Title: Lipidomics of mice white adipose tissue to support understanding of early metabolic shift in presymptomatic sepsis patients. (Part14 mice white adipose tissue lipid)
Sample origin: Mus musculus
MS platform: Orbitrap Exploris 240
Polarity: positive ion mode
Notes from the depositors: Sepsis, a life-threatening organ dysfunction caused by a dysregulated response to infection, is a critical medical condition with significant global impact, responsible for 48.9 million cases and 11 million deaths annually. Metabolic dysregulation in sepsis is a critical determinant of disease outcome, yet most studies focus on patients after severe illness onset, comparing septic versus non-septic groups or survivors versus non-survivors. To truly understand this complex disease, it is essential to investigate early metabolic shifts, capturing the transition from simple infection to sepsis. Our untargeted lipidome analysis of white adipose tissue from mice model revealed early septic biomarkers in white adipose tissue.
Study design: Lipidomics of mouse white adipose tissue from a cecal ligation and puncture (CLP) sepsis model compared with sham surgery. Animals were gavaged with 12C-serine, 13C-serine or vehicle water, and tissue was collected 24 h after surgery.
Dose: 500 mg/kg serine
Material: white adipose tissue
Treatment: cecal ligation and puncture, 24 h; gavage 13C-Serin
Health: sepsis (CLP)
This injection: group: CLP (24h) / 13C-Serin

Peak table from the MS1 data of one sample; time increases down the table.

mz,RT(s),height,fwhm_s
827.678,824,4.9e5,5
1402.302,824,4.3e5,14
468.389,824,3.3e5,14
570.458,824,3.2e5,7
668.616,825,2.4e6,8
679.482,825,1.7e6,5
950.324,825,1.6e6,3
685.499,825,1.4e6,5
1120.223,825,1.2e6,4
978.353,825,1.1e6,3
1287.271,825,9.3e5,16
642.592,825,7.2e5,4
747.468,825,6.8e5,3
675.470,825,5.0e5,3
774.660,825,4.6e5,8
663.506,825,4.0e5,8
814.642,825,3.3e5,7
704.213,825,3.2e5,5
1256.189,825,3.0e5,3
665.494,825,2.8e5,3
667.528,826,3.7e6,3
732.614,826,3.5e6,3
746.630,826,3.0e6,4
725.511,826,1.7e6,5
964.332,826,1.2e6,5
683.499,826,1.2e6,3
1284.275,826,9.9e5,10
1262.047,826,8.1e5,3
1324.174,826,6.7e5,3
1341.188,826,5.2e5,3
694.446,826,4.8e5,3
463.130,826,3.9e5,15
258.097,826,3.4e5,5
1348.239,826,3.2e5,8
718.598,826,1.4e6,4
1206.296,826,6.6e5,8
817.683,826,6.0e5,3
238.099,826,4.6e5,14
698.593,826,3.9e5,12
953.302,827,3.3e6,3
952.300,827,3.2e6,3
693.563,827,2.9e6,4
1447.159,827,1.6e6,5
908.276,827,1.4e6,5
1209.280,827,1.2e6,5
1446.159,827,1.1e6,5
1208.286,827,8.5e5,13
1233.092,827,6.0e5,3
702.214,827,5.9e5,33
1301.338,827,4.1e5,7
227.449,827,3.9e5,5
1302.026,827,3.5e5,4
1354.408,827,3.3e5,9
889.233,828,3.6e6,4
890.233,828,3.5e6,4
1133.274,828,2.5e6,5
1259.109,828,1.8e6,3
203.086,828,1.6e6,5
653.570,828,1.1e6,4
1140.252,828,1.1e6,4
764.640,828,1.1e6,7
817.193,828,1.1e6,5
1025.217,828,1.1e6,3
1296.343,828,9.1e5,7
998.288,828,8.4e5,10
1023.218,828,7.6e5,3
1042.224,828,5.3e5,10
537.535,828,5.1e5,14
1289.269,828,4.6e5,14
684.203,828,4.4e5,15
728.498,828,3.9e5,10
971.314,828,3.6e5,5
670.241,828,3.5e5,14
694.634,828,2.8e6,4
684.555,828,1.6e6,4
1280.039,828,1.2e6,5
652.587,828,9.0e5,3
682.579,828,7.7e5,3
734.515,828,6.1e5,5
701.485,828,5.9e5,7
720.462,828,5.9e5,5
1344.240,828,5.7e5,12
907.249,828,5.6e5,3
601.517,828,4.1e5,7
681.585,828,3.8e5,3
667.571,828,2.8e5,6
440.358,828,2.7e5,5
705.498,829,1.8e6,5
711.514,829,1.8e6,5
1224.327,829,6.4e5,7
728.501,829,6.0e5,10
773.485,829,5.6e5,7
1346.237,829,5.3e5,15
691.509,829,4.3e5,5
1114.315,830,1.6e6,4
841.472,830,4.1e5,5
689.519,830,3.9e5,3
751.561,830,3.1e5,8
790.654,830,1.2e6,5
224.128,830,4.6e5,7
774.601,831,1.3e6,5
594.582,831,1.3e6,4
795.612,831,7.5e5,4
1427.228,831,5.1e5,3
1370.162,831,4.4e5,3
868.680,831,3.8e5,3
1078.285,832,3.7e6,3
1264.205,832,3.3e6,3
1278.223,832,3.3e6,3
1219.256,832,2.1e6,5
1204.240,832,1.8e6,5
1218.255,832,1.6e6,5
1142.221,832,1.3e6,3
1258.107,832,1.1e6,3
1257.107,832,8.5e5,3
1039.250,832,7.0e5,3
696.239,832,4.5e5,3
1263.193,832,4.3e5,5
810.682,832,1.1e6,3
1159.363,832,7.2e5,5
1217.237,832,3.1e5,4
341.305,833,2.3e6,3
578.587,833,1.2e6,4
1270.261,833,9.7e5,5
579.591,833,7.7e5,3
596.562,833,6.1e5,5
1322.328,833,6.0e5,5
651.676,833,5.4e5,3
1174.286,833,4.0e5,4
832.663,833,3.0e5,3
756.634,833,2.8e5,5
789.684,833,2.3e6,4
1445.382,833,2.2e6,4
337.274,833,2.1e6,3
1444.381,833,1.5e6,4
1286.271,833,1.3e6,33
784.667,833,1.3e6,3
1324.322,833,1.1e6,6
1267.267,833,1.1e6,5
1068.240,833,8.9e5,3
1340.334,833,7.5e5,9
950.803,833,7.4e5,4
628.552,833,6.0e5,5
693.586,833,5.4e5,5
1209.273,833,4.9e5,3
1388.287,833,4.6e5,5
526.431,833,4.1e5,7
837.682,833,4.0e5,4
512.415,833,3.6e5,12
843.667,833,3.6e5,4
570.457,833,2.8e5,7
1082.255,834,3.6e6,3
629.550,834,2.8e6,4
1316.094,834,2.3e6,3
647.562,834,1.6e6,3
720.650,834,1.0e6,3
1055.223,834,9.4e5,3
367.321,834,7.5e5,3
690.603,834,7.2e5,3
1344.334,834,4.8e5,5
806.648,834,4.6e5,3
678.603,834,3.6e5,3
1193.237,834,2.9e5,3
1393.188,834,2.8e5,5
698.255,835,2.2e6,4
699.256,835,1.7e6,3
700.256,835,1.3e6,3
668.594,835,1.9e6,4
719.703,835,1.7e6,5
628.603,835,1.5e6,3
723.531,835,1.2e6,12
268.978,836,1.8e6,5
1104.318,836,1.4e6,4
827.700,836,1.4e6,5
765.578,836,9.3e5,8
359.028,837,3.4e6,4
203.086,837,3.0e6,5
1224.156,837,2.6e6,3
299.062,837,2.5e6,5
1311.195,837,2.4e6,4
620.598,837,2.4e6,4
1205.324,837,1.3e6,3
285.010,837,1.2e6,5
305.342,837,1.0e6,3
305.841,837,9.4e5,3
666.566,837,9.1e5,3
602.587,837,6.8e5,3
227.448,837,5.6e5,5
1172.306,837,3.0e6,5
1185.304,837,2.5e6,3
355.070,837,2.4e6,5
1224.528,837,2.3e6,3
1247.357,837,2.1e6,4
1207.322,837,1.7e6,4
1310.197,837,1.6e6,4
1367.258,837,1.4e6,3
1141.209,837,1.2e6,5
1162.284,837,1.2e6,5
1086.323,837,1.0e6,3
227.451,837,1.0e6,5
